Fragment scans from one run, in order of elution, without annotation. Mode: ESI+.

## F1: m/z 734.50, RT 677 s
Major (over 25%)	448.047,446.048,444.052,395.046,393.047,391.050,342.044,340.044,338.046,336.052,285.044
Moderate (5 to 25%)	503.052,503.043,501.052,499.052,497.059,495.061,450.046,442.057,397.039,389.056,344.040,289.040,289.035,287.041,283.048
Minor (up to 5%)	232.045,232.042

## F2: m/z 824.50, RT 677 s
Major (over 25%)	605.062,552.060,503.049,501.055,499.058,497.059,495.058,448.047,446.051,444.058,442.057,395.041,393.050,391.053,340.046,338.052,336.055
Moderate (5 to 25%)	607.059,603.069,554.047,551.057,550.067,389.053

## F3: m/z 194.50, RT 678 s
Major (over 25%)	192.139,119.047,91.053
Moderate (5 to 25%)	120.054,120.049,92.056,72.043,65.039,65.037
Minor (up to 5%)	149.025,135.043,135.041,107.049,100.075,77.038,77.037,72.045

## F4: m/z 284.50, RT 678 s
Major (over 25%)	75.025
Moderate (5 to 25%)	242.229,242.225,117.071,91.053
Minor (up to 5%)	279.089,242.234,242.220,212.237,201.048,149.023,76.025

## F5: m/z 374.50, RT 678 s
Major (over 25%)	286.220,117.073,75.025
Moderate (5 to 25%)	342.381,342.373,342.368,342.360,340.351,287.233,287.225,287.221,287.213,256.207,242.231,242.223,179.041,179.038,177.050,177.044,177.039,155.146,95.085,91.055,88.064,88.062,76.027,76.024,71.036

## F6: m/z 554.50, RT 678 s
Major (over 25%)	101.057
Moderate (5 to 25%)	513.345,512.342,446.049,444.064,393.042,391.056,342.044,340.049,339.048,338.047,337.054,336.055,336.045,287.044,285.047,283.050,232.040,217.138,179.041,177.041,159.099,102.060,87.045

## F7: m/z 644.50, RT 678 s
Major (over 25%)	446.055,444.058,393.050,391.050,340.052,339.054,338.052,337.046,336.050,287.046,285.049,285.040,283.048,179.036,177.044
Moderate (5 to 25%)	448.050,392.050,342.044,341.046

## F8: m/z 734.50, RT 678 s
Major (over 25%)	499.052,448.047,446.052,444.055,395.046,393.050,391.050,342.042,340.046,338.049,336.050,285.045
Moderate (5 to 25%)	503.046,501.049,497.056,495.065,495.058,450.046,450.037,442.060,442.054,397.042,395.041,389.056,344.038,289.038,287.041,283.048

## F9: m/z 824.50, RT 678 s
Major (over 25%)	605.066,554.054,552.067,552.051,551.067,550.057,503.056,501.055,499.055,497.063,495.062,448.041,446.052,444.058,442.054,393.047,391.050,340.041,338.052
Moderate (5 to 25%)	607.066,336.050

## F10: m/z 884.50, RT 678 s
Major (over 25%)	607.066,606.055,605.059,555.047,554.054,553.059,553.045,552.057,551.057,526.564,500.048,499.052,498.051,473.551,472.551,471.561,447.053,446.055,445.057,444.055

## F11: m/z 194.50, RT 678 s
Major (over 25%)	192.138,192.134,119.047,91.054
Moderate (5 to 25%)	135.042,120.054,120.051,92.055,77.037,72.045,72.041,65.038,65.036
Minor (up to 5%)	149.022,149.017,100.072,90.902,90.899,77.039,75.024,67.934

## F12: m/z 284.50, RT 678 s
Major (over 25%)	75.024
Moderate (5 to 25%)	117.071
Minor (up to 5%)	242.224,76.026,76.023

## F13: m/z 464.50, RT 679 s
Major (over 25%)	338.046,287.038,285.044,283.045,232.044,181.034,179.037,177.040,101.056
Moderate (5 to 25%)	342.038,340.043,336.057,336.041,287.055,230.044,123.077,105.086,95.085,88.062,71.033

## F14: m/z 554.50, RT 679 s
Major (over 25%)	512.344,101.058
Moderate (5 to 25%)	513.338,342.038,340.051,339.053,338.051,336.049,287.045,285.044,283.054,283.045,217.143,179.039,177.044,159.099,102.060,87.042
Minor (up to 5%)	446.045,393.046

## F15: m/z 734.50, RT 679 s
Major (over 25%)	501.051,499.051,497.058,448.049,446.050,444.054,395.048,393.046,391.052,389.052,342.041,340.043,338.048,336.049,287.041,285.044
Moderate (5 to 25%)	503.048,503.042,495.064,495.057,450.045,442.059,442.053,389.057,344.039,289.037,283.049,232.042

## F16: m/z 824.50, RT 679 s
Major (over 25%)	605.065,552.049,550.069,503.055,501.051,499.054,497.058,495.060,448.052,446.050,444.054,442.062,393.055,393.041,391.049,338.048
Moderate (5 to 25%)	603.061,554.056,551.049,442.050,340.040

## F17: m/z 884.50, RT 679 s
Major (over 25%)	608.056,607.058,606.068,605.058,579.550,555.056,554.046,553.061,552.056,551.056,550.066,501.051,500.054,499.054,473.559,472.550,471.557,447.052,446.045,445.053,444.054

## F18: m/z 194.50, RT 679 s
Major (over 25%)	192.135,119.047,91.051
Moderate (5 to 25%)	192.150,120.055,120.051,120.048,100.074,92.057,92.054,72.044,72.041,65.038,65.036
Minor (up to 5%)	149.021,135.044,135.041,120.043,90.902,77.035,72.047

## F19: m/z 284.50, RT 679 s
Major (over 25%)	75.025
Moderate (5 to 25%)	242.233,242.229,117.071
Minor (up to 5%)	279.091,242.224,201.050,201.046,149.023,91.054,77.020,76.027,76.024

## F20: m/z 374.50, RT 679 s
Major (over 25%)	286.219,286.215,117.071,75.025
Moderate (5 to 25%)	342.375,342.362,287.225,287.220,287.215,242.233,242.227,179.045,179.039,177.040,155.140,121.101,118.030,109.099,107.084,95.084,88.064,88.061,77.025,77.022,77.020,76.028,71.037,71.034

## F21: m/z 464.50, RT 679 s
Major (over 25%)	340.041,338.041,287.041,285.044,283.054,181.034,179.039,177.040,123.080,101.058
Moderate (5 to 25%)	393.047,342.033,336.049,234.043,232.049,230.046,194.067,149.019,127.113,71.035

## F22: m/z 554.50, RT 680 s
Major (over 25%)	338.043,101.058
Moderate (5 to 25%)	513.338,512.345,393.052,391.052,342.044,340.046,339.053,336.049,287.053,287.036,285.044,283.047,283.040,232.040,217.141,181.034,179.045,177.037,159.099,87.042

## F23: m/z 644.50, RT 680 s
Major (over 25%)	446.060,446.039,393.049,391.050,340.046,339.048,338.049,336.049,287.046,285.044,283.045,179.037,177.040
Moderate (5 to 25%)	448.061,444.051,392.052,342.044,341.045,337.048

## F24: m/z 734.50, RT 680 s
Major (over 25%)	448.052,448.046,446.051,444.054,395.046,393.047,391.052,342.041,340.046,338.046,336.052,285.042
Moderate (5 to 25%)	503.055,503.049,503.042,501.061,501.054,501.048,499.055,497.059,450.055,450.043,442.059,389.061,389.055,289.042,287.041,283.045

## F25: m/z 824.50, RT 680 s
Major (over 25%)	552.060,503.049,501.054,499.058,497.059,448.052,446.054,444.057,442.059,393.049,391.050,340.048,338.049,336.055
Moderate (5 to 25%)	605.055,550.066,495.067,450.049,395.049,395.037

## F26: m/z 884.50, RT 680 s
Major (over 25%)	608.059,607.055,606.061,605.055,604.056,579.564,556.057,555.063,554.053,553.054,552.056,551.063,550.060,501.051,499.058,473.550,472.553,471.557,447.055,446.048,445.053,444.054

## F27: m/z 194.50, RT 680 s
Major (over 25%)	192.135,119.048,91.053
Moderate (5 to 25%)	120.054,120.048,100.073,92.057,92.054,77.037,72.044,72.041,65.036
Minor (up to 5%)	149.024,149.021,135.044,135.039,118.062,90.901

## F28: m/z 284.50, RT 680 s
Major (over 25%)	75.024
Moderate (5 to 25%)	117.071
Minor (up to 5%)	279.093,242.235,242.226,242.222

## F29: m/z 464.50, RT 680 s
Major (over 25%)	338.046,287.038,285.046,181.036,179.037,177.040
Moderate (5 to 25%)	342.038,340.043,336.054,336.039,283.047,234.036,232.036,230.044,194.065,179.050,177.055,123.076,121.098,109.099,101.058,88.063,71.037

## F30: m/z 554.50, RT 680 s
Major (over 25%)	512.335,342.036,340.046,339.045,338.054,336.047,287.043,285.044,283.045,179.039,177.040,101.058
Moderate (5 to 25%)	444.051,393.052,391.047,337.048,286.043,232.038,230.050,217.139,181.038,87.042,71.039

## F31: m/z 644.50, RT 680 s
Major (over 25%)	444.051,393.038,391.049,340.046,339.045,338.051,336.052,287.046,285.046,179.041,177.044
Moderate (5 to 25%)	549.497,446.048,395.051,342.049,339.055,337.053,283.054,283.038,232.046,181.036

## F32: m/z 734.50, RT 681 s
Major (over 25%)	448.049,446.051,444.057,444.051,395.046,393.049,391.052,342.041,340.043,338.046,336.049,285.044
Moderate (5 to 25%)	503.052,501.051,499.054,497.059,495.061,450.045,442.062,442.056,397.041,389.055,344.042,344.037,289.037,287.043,283.047,232.040

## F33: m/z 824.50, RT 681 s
Major (over 25%)	552.063,503.048,501.048,499.054,497.055,448.049,446.048,444.051,393.052,391.052,338.048
Moderate (5 to 25%)	605.061,554.056,551.066,550.053,495.067,450.045,442.059,395.051,389.055,340.046,336.049

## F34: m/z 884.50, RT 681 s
Major (over 25%)	608.059,607.054,606.057,605.054,555.053,554.050,553.054,552.053,551.059,501.051,500.047,499.054,498.053,474.545,473.553,472.556,471.545,470.559,447.049,446.054,445.053,444.051

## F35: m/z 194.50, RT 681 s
Major (over 25%)	192.137,119.047,91.053
Moderate (5 to 25%)	120.052,120.049,92.058,92.057,92.054,72.042,65.038
Minor (up to 5%)	135.042,135.041,100.075,100.072,77.036,77.035,67.934,65.034

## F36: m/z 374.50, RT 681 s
Major (over 25%)	286.217,268.267,268.262,117.073,117.070,75.025
Moderate (5 to 25%)	287.237,287.227,287.218,287.213,287.208,269.272,269.266,269.256,268.278,242.231,242.224,179.039,179.035,177.044,177.039,111.043,101.058,95.083,88.061,76.025,71.037,71.034

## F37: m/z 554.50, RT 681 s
Major (over 25%)	340.046,338.046,285.047,177.044,101.057
Moderate (5 to 25%)	512.332,446.051,444.051,393.058,342.044,339.040,336.049,287.041,286.043,283.050,232.038,181.032,179.037,87.038

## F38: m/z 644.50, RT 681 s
Major (over 25%)	446.048,393.041,391.058,391.041,342.046,340.043,339.043,338.046,337.053,336.057,287.038,285.047,179.041,177.042
Moderate (5 to 25%)	549.488,448.052,444.051,392.055,341.053,283.047

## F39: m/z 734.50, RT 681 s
Major (over 25%)	499.055,448.049,446.051,444.051,395.043,393.047,391.050,342.041,340.043,338.046,336.049,285.044
Moderate (5 to 25%)	503.049,501.051,499.061,497.059,495.064,450.058,450.043,442.062,442.056,397.044,395.049,389.052,344.037,289.042,287.043,283.047

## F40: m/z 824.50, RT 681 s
Major (over 25%)	607.058,605.062,554.060,552.060,551.063,550.067,550.053,503.036,501.051,499.052,497.053,448.052,446.048,444.075,444.048,442.056,393.052,391.050,389.055,340.049,338.049
Moderate (5 to 25%)	603.065,499.080,495.061,336.055

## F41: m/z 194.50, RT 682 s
Major (over 25%)	192.138,119.047,91.053
Moderate (5 to 25%)	192.142,192.133,120.051,120.046,72.045,72.041,65.037
Minor (up to 5%)	100.075,92.054,90.901

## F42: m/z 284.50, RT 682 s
Major (over 25%)	75.024
Moderate (5 to 25%)	117.073,117.070
Minor (up to 5%)	242.229

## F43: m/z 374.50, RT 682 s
Major (over 25%)	286.222,286.217,268.262,75.025
Moderate (5 to 25%)	287.227,287.218,269.275,269.268,269.263,242.229,179.035,117.074,117.071
Minor (up to 5%)	328.268,288.215,287.237,242.238,242.233,179.039,177.046,177.040,123.079,109.097,95.083,81.066,77.020,76.025,76.022

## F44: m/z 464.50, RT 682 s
Major (over 25%)	340.046,338.051,287.041,285.042,181.036,179.039,177.040
Moderate (5 to 25%)	393.044,342.041,336.057,336.042,283.047,234.038,232.040,230.046,196.065,194.071,123.077,101.058,88.061,71.035

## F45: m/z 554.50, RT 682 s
Major (over 25%)	340.049,340.041,338.059,338.051,338.046,287.043,285.049,285.042,283.047,179.041,179.035,177.046,177.040,177.037,101.062,101.057
Moderate (5 to 25%)	446.048,391.052,342.033,340.062,340.035,339.045,336.055,336.049,336.042,283.052,177.050,123.077

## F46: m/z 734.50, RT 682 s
Major (over 25%)	499.055,448.049,446.051,444.054,395.043,393.047,391.052,342.044,342.041,340.046,338.046,336.049,285.044
Moderate (5 to 25%)	503.055,503.049,501.054,501.048,497.056,495.061,450.049,442.056,389.055,289.042,289.037,287.043,283.047,232.042
Minor (up to 5%)	344.037

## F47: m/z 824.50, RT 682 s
Major (over 25%)	605.065,552.066,552.053,550.060,503.052,501.048,499.055,497.059,448.052,446.045,444.051,442.059,393.049,391.050,340.043,338.046,336.047
Moderate (5 to 25%)	554.060,551.043,495.061,450.049,395.040,389.050

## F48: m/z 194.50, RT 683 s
Major (over 25%)	192.139,119.047,91.051
Moderate (5 to 25%)	192.143,192.133,120.056,120.051,92.060,92.057,92.054,72.041,65.037,65.035
Minor (up to 5%)	100.075,77.039,77.037,65.041

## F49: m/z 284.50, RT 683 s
Major (over 25%)	75.024
Moderate (5 to 25%)	242.229,117.071
Minor (up to 5%)	76.025

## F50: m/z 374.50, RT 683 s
Major (over 25%)	286.217,286.212,268.264,268.262,268.258,117.071,75.024
Moderate (5 to 25%)	288.213,287.223,287.218,269.266,269.257,268.274,256.207,242.238,242.229,242.225,179.043,179.039,177.043,177.039,133.099,119.082,95.082,88.062,77.021,71.034
Minor (up to 5%)	118.030

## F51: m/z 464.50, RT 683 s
Major (over 25%)	338.054,285.044,179.039,177.050,177.039
Moderate (5 to 25%)	393.052,342.039,340.044,336.047,289.040,287.036,285.028,283.050,234.038,232.040,230.042,196.061,194.067,181.038,123.079,101.058,88.065,71.034

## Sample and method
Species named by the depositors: Water
Preparation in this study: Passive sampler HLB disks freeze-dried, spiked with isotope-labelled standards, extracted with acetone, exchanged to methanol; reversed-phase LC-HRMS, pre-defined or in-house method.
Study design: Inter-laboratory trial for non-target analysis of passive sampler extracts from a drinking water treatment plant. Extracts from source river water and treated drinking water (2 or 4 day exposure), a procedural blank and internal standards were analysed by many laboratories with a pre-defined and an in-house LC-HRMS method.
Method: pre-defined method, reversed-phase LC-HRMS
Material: drinking water passive sampler extract
Accession: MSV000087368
